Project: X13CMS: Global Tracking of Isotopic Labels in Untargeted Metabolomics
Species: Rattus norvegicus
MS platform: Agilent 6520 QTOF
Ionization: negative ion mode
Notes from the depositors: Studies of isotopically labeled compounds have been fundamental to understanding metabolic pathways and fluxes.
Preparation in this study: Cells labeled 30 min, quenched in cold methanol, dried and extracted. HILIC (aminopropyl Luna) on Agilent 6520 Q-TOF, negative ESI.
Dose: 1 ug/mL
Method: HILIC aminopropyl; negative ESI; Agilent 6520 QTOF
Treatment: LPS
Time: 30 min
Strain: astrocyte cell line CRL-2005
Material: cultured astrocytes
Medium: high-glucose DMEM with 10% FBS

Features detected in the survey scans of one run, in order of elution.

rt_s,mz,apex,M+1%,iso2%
1051,1288.931,2.9e3,-,-
1051,1265.950,2.7e3,-,-
1051,1283.927,2.7e3,-,-
1051,1007.472,2.5e3,-,-
1051,780.996,2.3e3,-,-
1052,773.991,9.7e3,-,-
1052,995.956,5.6e3,-,-
1052,842.969,4.8e3,-,-
1052,760.965,4.2e3,-,-
1052,1124.989,3.6e3,-,-
1052,201.048,3.5e3,-,-
1052,1106.928,3.2e3,-,-
1052,925.472,2.9e3,-,-
1052,1358.893,2.5e3,-,-
1053,919.981,4.3e3,-,-
1053,719.969,3.3e3,-,-
1053,856.476,2.7e3,-,-
1053,802.467,2.7e3,-,-
1053,1294.925,2.6e3,-,-
1054,778.932,3.0e3,-,-
1055,667.948,4.2e3,-,-
1055,983.924,3.6e3,-,-
1055,1088.950,2.8e3,-,-
1055,1329.914,2.7e3,-,-
1055,1094.904,2.7e3,-,-
1055,941.947,2.5e3,-,-
1055,1260.908,2.4e3,-,-
1055,1335.921,2.4e3,-,-
1056,913.956,7.2e3,-,-
1056,1241.937,3.4e3,-,-
1056,867.977,2.9e3,-,-
1056,1066.442,2.5e3,-,-
1056,1112.931,2.4e3,-,-
1057,352.162,7.4e3,-,-
1057,996.949,6.7e3,-,-
1057,529.985,5.1e3,-,-
1057,872.945,4.9e3,-,-
1057,954.948,4.7e3,65,-
1057,1036.951,4.3e3,-,-
1057,871.947,3.9e3,-,-
